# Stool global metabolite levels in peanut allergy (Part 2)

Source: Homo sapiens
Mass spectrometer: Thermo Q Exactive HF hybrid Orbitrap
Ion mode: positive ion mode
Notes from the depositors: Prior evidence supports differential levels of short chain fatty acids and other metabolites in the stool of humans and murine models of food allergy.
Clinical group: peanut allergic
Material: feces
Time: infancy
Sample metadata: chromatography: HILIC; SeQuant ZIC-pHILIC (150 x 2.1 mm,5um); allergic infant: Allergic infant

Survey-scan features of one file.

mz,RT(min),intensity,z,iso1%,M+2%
302.1329,11.49,2.5e5,-,-,-
302.1359,11.49,2.3e5,-,-,-
234.0762,11.49,2.0e5,-,-,-
121.0694,11.49,1.9e5,-,-,-
214.0703,11.49,1.9e5,-,-,-
171.1497,11.49,1.8e5,-,-,-
164.0672,11.49,1.8e5,-,-,-
163.1332,11.49,1.8e5,-,-,-
233.1122,11.49,1.6e5,-,-,-
130.0866,11.49,1.6e5,-,-,-
178.0592,11.49,1.6e5,-,-,-
226.0720,11.49,1.4e5,-,-,-
196.0822,11.49,1.3e5,-,-,-
178.0716,11.49,1.1e5,-,-,-
169.0589,11.49,9.9e4,-,-,-
155.1548,11.49,9.6e4,-,-,-
90.0918,11.51,2.4e5,-,-,-
204.0875,11.51,2.0e5,-,-,-
238.0931,11.51,1.7e5,-,-,-
233.1143,11.51,1.2e5,-,-,-
139.0183,11.54,3.9e5,-,-,-
248.1115,11.54,1.6e5,-,-,-
159.0655,11.56,3.2e5,-,-,-
234.0781,11.56,1.8e5,-,-,-
267.0987,11.56,1.6e5,-,-,-
252.1085,11.59,5.8e5,1,8,-
144.9825,11.59,5.4e5,-,-,-
365.1035,11.59,4.9e5,-,-,-
365.1070,11.59,4.1e5,-,-,-
180.0871,11.59,2.7e5,-,-,-
131.0537,11.59,1.7e5,-,-,-
163.1332,11.59,1.6e5,-,-,-
178.1079,11.59,1.4e5,-,-,-
238.0909,11.59,1.4e5,-,-,-
267.0960,11.59,1.4e5,-,-,-
189.0764,11.59,1.3e5,-,-,-
383.1134,11.59,1.2e5,-,-,-
176.0922,11.59,1.2e5,-,-,-
186.0766,11.59,9.0e4,-,-,-
86.0970,11.59,8.8e4,-,-,-
135.1020,11.61,6.5e5,-,-,-
252.1064,11.61,4.4e5,1,11,-
145.0974,11.61,3.7e5,-,-,-
213.0989,11.61,2.5e5,-,-,-
140.0346,11.61,2.2e5,-,-,-
152.1284,11.61,2.2e5,-,-,-
234.0982,11.61,2.1e5,-,-,-
360.1478,11.61,2.0e5,-,-,-
133.0610,11.61,1.9e5,-,-,-
248.1140,11.61,1.7e5,-,-,-
360.1518,11.61,1.6e5,-,-,-
209.0564,11.61,1.6e5,-,-,-
130.0868,11.61,1.5e5,-,-,-
157.0972,11.61,1.5e5,-,-,-
220.0823,11.61,1.3e5,-,-,-
184.1086,11.61,1.3e5,-,-,-
244.1666,11.61,9.6e4,-,-,-
199.0997,11.61,9.0e4,-,-,-
169.1338,11.63,3.9e5,-,-,-
176.0554,11.63,2.8e5,-,-,-
289.1882,11.63,2.4e5,-,-,-
162.0765,11.63,1.9e5,-,-,-
158.0814,11.63,1.9e5,-,-,-
280.1038,11.63,1.8e5,-,-,-
146.9808,11.63,1.6e5,-,-,-
123.0409,11.63,1.4e5,-,-,-
163.0606,11.63,1.3e5,-,-,-
156.0660,11.63,1.1e5,-,-,-
209.0550,11.63,1.0e5,-,-,-
293.1356,11.63,9.9e4,-,-,-
221.1120,11.63,8.9e4,-,-,-
132.0769,11.66,2.7e5,-,-,-
90.0921,11.66,2.2e5,-,-,-
133.0613,11.66,2.0e5,-,-,-
280.1011,11.66,1.9e5,-,-,-
149.0578,11.66,1.6e5,-,-,-
129.0664,11.66,1.3e5,-,-,-
316.1122,11.66,1.3e5,-,-,-
365.2014,11.66,1.1e5,-,-,-
221.1141,11.66,1.0e5,-,-,-
136.0640,11.66,1.0e5,-,-,-
148.0278,11.68,5.2e5,-,-,-
115.0872,11.68,1.4e5,-,-,-
351.1742,11.68,1.2e5,-,-,-
268.1012,11.68,1.0e5,-,-,-
265.1377,11.68,1.0e5,-,-,-
214.0914,11.68,1.0e5,-,-,-
147.6330,11.68,9.8e4,-,-,-
104.0895,11.71,6.5e5,-,-,-
118.1084,11.71,3.1e5,-,-,-
132.1025,11.71,2.6e5,-,-,-
140.0347,11.71,1.6e5,-,-,-
158.0816,11.71,1.6e5,-,-,-
264.1943,11.71,1.4e5,-,-,-
323.0931,11.71,1.3e5,-,-,-
348.1280,11.71,9.5e4,-,-,-
289.1852,11.73,2.2e5,-,-,-
170.0427,11.73,1.4e5,-,-,-
176.0555,11.75,6.2e5,-,-,-
176.1034,11.75,5.6e5,-,-,-
148.0283,11.75,5.0e5,-,-,-
148.0935,11.75,4.2e5,-,-,-
288.1171,11.75,3.9e5,-,-,-
315.1592,11.75,3.1e5,-,-,-
171.1131,11.75,1.9e5,-,-,-
272.0859,11.75,1.7e5,-,-,-
211.1440,11.75,1.6e5,-,-,-
97.9918,11.75,1.2e5,-,-,-
750.9300,11.75,1.2e5,-,-,-
435.1945,11.75,1.2e5,-,-,-
288.1200,11.78,3.7e5,-,-,-
104.0931,11.78,2.0e5,-,-,-
104.0421,11.78,1.8e5,-,-,-
272.0885,11.78,1.8e5,-,-,-
265.1146,11.78,1.5e5,-,-,-
203.1379,11.80,3.1e5,-,-,-
207.1328,11.80,2.3e5,-,-,-
323.0962,11.80,1.1e5,-,-,-
87.0592,11.83,6.2e5,-,-,-
104.0329,11.83,6.0e5,-,-,-
86.0750,11.83,5.8e5,-,-,-
203.1398,11.83,3.8e5,-,-,-
118.0697,11.83,2.9e5,-,-,-
116.0713,11.83,2.2e5,-,-,-
233.0752,11.83,1.7e5,-,-,-
104.0322,11.86,4.0e5,-,-,-
118.0396,11.86,3.3e5,-,-,-
315.1563,11.86,2.7e5,-,-,-
176.1020,11.86,2.7e5,-,-,-
287.1356,11.86,2.6e5,-,-,-
297.1821,11.86,2.4e5,-,-,-
121.7863,11.86,1.9e5,-,-,-
118.1326,11.88,6.3e5,-,-,-
236.1847,11.88,5.4e5,-,-,-
103.8200,11.88,4.5e5,-,-,-
104.3232,11.88,4.4e5,-,-,-
287.1332,11.88,3.3e5,-,-,-
118.0531,11.88,3.3e5,-,-,-
297.1789,11.88,2.7e5,-,-,-
107.8799,11.88,2.3e5,-,-,-
86.3621,11.88,1.2e5,-,-,-
77.9418,11.88,1.2e5,-,-,-
184.4811,11.88,1.1e5,-,-,-
96.2263,11.88,1.1e5,-,-,-
70.6973,11.88,1.0e5,-,-,-
104.3241,11.91,6.1e5,-,-,-
118.3924,11.91,6.0e5,-,-,-
104.3040,11.91,3.1e5,-,-,-
119.1133,11.91,2.6e5,-,-,-
96.2246,11.91,1.2e5,-,-,-
107.8774,11.91,1.1e5,-,-,-
118.0366,11.91,1.1e5,-,-,-
77.9399,11.91,9.4e4,-,-,-
134.0450,11.93,6.1e5,-,-,-
118.3913,11.93,4.1e5,-,-,-
83.0496,11.93,3.8e5,-,-,-
592.2433,11.93,2.7e5,-,-,-
142.0865,11.93,2.6e5,-,-,-
96.2220,11.93,1.3e5,-,-,-
77.7950,11.93,9.8e4,-,-,-
70.6959,11.93,9.5e4,-,-,-
159.0664,11.93,8.8e4,-,-,-
82.0657,11.96,6.1e5,-,-,-
87.0299,11.96,5.7e5,-,-,-
104.0602,11.96,5.2e5,-,-,-
606.2583,11.96,5.0e5,1,21,-
86.0461,11.96,4.9e5,-,-,-
118.3682,11.96,3.3e5,-,-,-
103.8388,11.96,3.1e5,-,-,-
354.2843,11.96,2.5e5,-,-,-
96.0813,11.96,1.3e5,-,-,-
77.9428,11.96,1.2e5,-,-,-
138.5654,11.96,9.6e4,-,-,-
117.7831,11.98,4.8e5,3,20,-
83.0498,11.98,4.8e5,-,-,-
117.8059,11.98,3.3e5,-,-,-
221.1485,11.98,3.2e5,-,-,-
77.8176,11.98,1.0e5,-,-,-
150.0763,12.01,4.5e5,-,-,-
104.0332,12.01,3.5e5,-,-,-
100.0940,12.01,2.9e5,-,-,-
207.1347,12.01,2.7e5,-,-,-
360.1502,12.01,2.3e5,-,-,-
101.0785,12.01,2.1e5,-,-,-
86.3630,12.01,1.7e5,-,-,-
132.1022,12.04,5.0e5,-,-,-
232.1928,12.04,4.3e5,-,-,-
139.0180,12.04,3.9e5,-,-,-
123.0406,12.04,2.4e5,-,-,-
146.1177,12.04,2.1e5,-,-,-
104.1116,12.04,2.0e5,-,-,-
70.0375,12.04,1.9e5,-,-,-
118.0733,12.07,5.2e5,-,-,-
512.1653,12.07,4.0e5,-,-,-
329.1722,12.07,3.9e5,-,-,-
139.0556,12.07,2.8e5,-,-,-
148.0967,12.07,2.7e5,-,-,-
86.0466,12.07,2.1e5,-,-,-
87.0303,12.07,2.1e5,-,-,-
176.0556,12.09,4.5e5,-,-,-
229.3583,12.09,3.1e5,-,-,-
231.0189,12.09,2.8e5,-,-,-
969.7154,12.09,2.7e5,-,-,-
144.9821,12.09,2.7e5,-,-,-
142.0867,12.09,2.3e5,-,-,-
171.1491,12.09,2.1e5,-,-,-
100.0945,12.09,1.9e5,-,-,-
255.1325,12.11,5.5e5,-,-,-
267.1254,12.11,3.7e5,-,-,-
606.2636,12.11,3.7e5,-,-,-
212.1764,12.11,3.5e5,-,-,-
191.0656,12.11,3.2e5,-,-,-
329.1758,12.11,2.8e5,-,-,-
120.0932,12.11,2.8e5,-,-,-
315.1597,12.11,2.4e5,-,-,-
169.0974,12.11,1.7e5,-,-,-
135.1018,12.14,3.8e5,-,-,-
191.0669,12.14,3.3e5,-,-,-
148.0972,12.14,2.1e5,-,-,-
88.0400,12.14,1.8e5,-,-,-
230.3116,12.14,1.5e5,-,-,-
130.0502,12.14,1.2e5,-,-,-
310.1123,12.14,1.2e5,-,-,-
216.0622,12.17,5.7e5,-,-,-
104.0600,12.17,2.1e5,-,-,-
164.0669,12.17,1.4e5,-,-,-
79.0436,12.17,1.3e5,-,-,-
204.0866,12.17,1.1e5,-,-,-
229.4231,12.17,9.8e4,-,-,-
230.9534,12.17,9.7e4,-,-,-
276.1650,12.19,1.7e5,-,-,-
135.0848,12.19,1.3e5,-,-,-
230.2227,12.19,1.1e5,-,-,-
261.1553,12.19,1.0e5,-,-,-
90.0918,12.19,9.3e4,-,-,-
110.0574,12.21,6.2e5,-,-,-
104.0906,12.21,4.1e5,-,-,-
212.1747,12.21,2.4e5,-,-,-
512.1694,12.21,2.4e5,1,38,-
262.0364,12.21,2.0e5,-,-,-
163.1332,12.21,1.7e5,-,-,-
272.1711,12.21,1.1e5,-,-,-
130.0863,12.21,1.1e5,-,-,-
214.0685,12.21,9.0e4,-,-,-
206.1027,12.24,3.8e5,-,-,-
140.0346,12.24,3.2e5,-,-,-
86.0970,12.24,1.5e5,-,-,-
238.0914,12.24,1.1e5,-,-,-
146.1180,12.24,1.1e5,-,-,-
206.0659,12.24,9.4e4,-,-,-
236.1828,12.26,5.4e5,-,-,-
230.1219,12.26,3.7e5,-,-,-
262.0393,12.26,2.5e5,-,-,-
113.0713,12.26,2.5e5,-,-,-
272.0989,12.26,2.3e5,-,-,-
164.0673,12.26,1.5e5,-,-,-
146.9808,12.26,1.4e5,-,-,-
219.6388,12.26,1.3e5,-,-,-
249.1094,12.26,1.2e5,-,-,-
159.1131,12.26,1.2e5,-,-,-
176.0603,12.26,1.1e5,-,-,-
130.0867,12.26,9.5e4,-,-,-
224.1133,12.29,3.8e5,-,-,-
160.0609,12.29,2.5e5,-,-,-
489.1834,12.29,2.4e5,1,34,-
213.0978,12.29,2.2e5,-,-,-
295.1201,12.29,1.8e5,1,28,-
276.1680,12.29,1.5e5,-,-,-
146.0814,12.29,1.1e5,-,-,-
100.1126,12.29,9.7e4,-,-,-
202.2284,12.29,9.2e4,-,-,-
221.1652,12.32,3.4e5,-,-,-
277.0515,12.32,2.3e5,-,-,-
249.1068,12.32,1.4e5,-,-,-
264.1091,12.32,1.3e5,-,-,-
177.1003,12.32,1.2e5,-,-,-
354.2868,12.32,1.0e5,-,-,-
277.0542,12.34,2.4e5,-,-,-
272.0960,12.34,2.3e5,-,-,-
264.1066,12.34,1.3e5,-,-,-
274.0911,12.34,1.0e5,-,-,-
133.0975,12.34,9.1e4,-,-,-
198.0854,12.37,5.2e5,-,-,-
178.0714,12.37,4.1e5,-,-,-
245.1142,12.37,3.1e5,1,18,-
245.1122,12.37,2.7e5,1,21,-
310.1509,12.37,2.5e5,1,26,-
172.0609,12.37,2.2e5,-,-,-
149.0448,12.37,1.7e5,-,-,-
296.0991,12.37,1.2e5,-,-,-
248.1593,12.37,8.8e4,-,-,-
224.1133,12.39,3.3e5,-,-,-
310.1480,12.39,2.7e5,-,-,-
193.0079,12.39,2.4e5,-,-,-
302.1361,12.39,2.3e5,1,17,-
302.1330,12.39,2.2e5,1,17,-
201.1605,12.39,2.1e5,1,10,-
201.1590,12.39,2.0e5,1,10,-
169.0977,12.39,1.9e5,-,-,-
247.1299,12.39,1.7e5,-,-,-
399.1464,12.39,1.5e5,-,-,-
104.0528,12.39,1.4e5,-,-,-
162.0761,12.39,1.2e5,-,-,-
266.0858,12.39,1.1e5,-,-,-
353.1073,12.39,1.0e5,-,-,-
399.1424,12.41,1.8e5,1,18,-
85.0291,12.41,1.7e5,-,-,-
247.1278,12.41,1.5e5,-,-,-
248.1617,12.41,1.2e5,-,-,-
190.0106,12.44,9.8e4,-,-,-
262.1386,12.44,9.4e4,-,-,-
118.1104,12.47,1.9e5,-,-,-
105.0428,12.47,1.0e5,-,-,-
212.1764,12.49,2.2e5,1,19,-
118.0641,12.49,2.0e5,-,-,-
149.0450,12.49,1.3e5,-,-,-
202.0720,12.49,9.1e4,-,-,-
314.1066,12.51,3.3e5,1,11,-
314.1093,12.51,3.0e5,1,12,-
360.1481,12.51,2.4e5,1,16,-
281.1049,12.51,2.4e5,-,-,-
193.0089,12.51,2.3e5,-,-,-
360.1515,12.51,2.3e5,1,17,-
319.0616,12.51,1.4e5,-,-,-
262.1411,12.51,1.4e5,-,-,-
130.0867,12.51,1.2e5,-,-,-
191.0671,12.51,1.1e5,-,-,-
146.9808,12.53,1.7e5,-,-,-
276.1206,12.55,1.5e5,-,-,-
173.1652,12.57,4.8e5,-,-,-
163.1333,12.57,2.1e5,-,-,-
365.1034,12.57,1.3e5,-,-,-
365.1073,12.57,1.3e5,-,-,-
214.0901,12.57,1.3e5,-,-,-
296.0960,12.57,1.2e5,1,18,-
178.0715,12.57,1.2e5,-,-,-
233.1145,12.57,1.1e5,-,-,-
326.1253,12.57,9.7e4,-,-,-
266.0883,12.57,9.7e4,-,-,-
234.0762,12.59,2.4e5,-,-,-
175.0720,12.59,1.4e5,-,-,-
276.1176,12.59,1.4e5,-,-,-
351.2143,12.59,9.7e4,-,-,-
203.0535,12.59,9.4e4,-,-,-
212.0772,12.59,8.9e4,-,-,-
273.1177,12.59,8.7e4,-,-,-
187.1445,12.61,1.4e5,-,-,-
86.0971,12.61,1.2e5,-,-,-
233.1122,12.61,9.0e4,-,-,-
192.0867,12.64,4.1e5,-,-,-
270.0994,12.64,3.2e5,1,8,-
231.0987,12.64,2.1e5,1,15,-
168.0687,12.64,1.3e5,-,-,-
232.1668,12.64,1.2e5,-,-,-
351.2106,12.64,1.2e5,1,19,-
244.1668,12.64,1.1e5,1,18,-
220.0265,12.64,1.1e5,-,-,-
273.1206,12.64,1.0e5,-,-,-
232.1645,12.64,9.9e4,-,-,-
146.0817,12.64,9.3e4,-,-,-
94.0294,12.64,9.2e4,-,-,-
270.1016,12.66,3.1e5,1,8,-
163.0507,12.66,1.6e5,-,-,-
231.0966,12.66,1.5e5,1,21,-
220.0284,12.66,1.1e5,-,-,-
316.1567,12.66,9.5e4,-,-,-
244.1644,12.68,1.3e5,-,-,-
164.0743,12.68,1.0e5,-,-,-
167.9895,12.70,1.2e5,-,-,-
303.1756,12.70,1.2e5,1,16,-
281.0967,12.74,2.5e5,1,11,10
303.1790,12.74,1.2e5,1,16,-
187.1448,12.74,1.0e5,-,-,-
323.0931,12.74,9.0e4,-,-,-
74.0608,12.76,3.1e5,-,-,-
175.0832,12.78,9.8e4,-,-,-
281.0990,12.80,2.7e5,1,7,-
303.0783,12.80,9.7e4,-,-,-
217.0312,12.83,1.5e5,-,-,-
275.1727,12.83,1.1e5,-,-,-
353.1069,12.85,1.8e5,1,11,-
353.1037,12.87,2.1e5,1,10,-
315.1564,12.87,1.9e5,-,-,-
165.0885,12.87,1.4e5,-,-,-
275.1698,12.87,9.8e4,-,-,-
253.1170,12.87,9.3e4,-,-,-
249.0464,12.93,1.2e5,-,-,-
234.0775,12.96,4.2e5,-,-,-
106.0868,12.96,3.2e5,-,-,-
146.9808,12.96,2.1e5,-,-,-
249.0706,12.96,1.3e5,1,11,-
285.1430,12.96,1.3e5,1,11,-
249.0443,12.96,1.3e5,-,-,-
249.0727,12.96,1.2e5,1,12,-
285.1457,12.96,1.2e5,1,12,-
128.0712,12.96,8.9e4,-,-,-
74.0972,12.98,2.0e5,-,-,-
164.0923,12.98,1.2e5,-,-,-
262.1513,13.00,6.5e5,1,3,-
351.1744,13.02,1.9e5,1,15,-
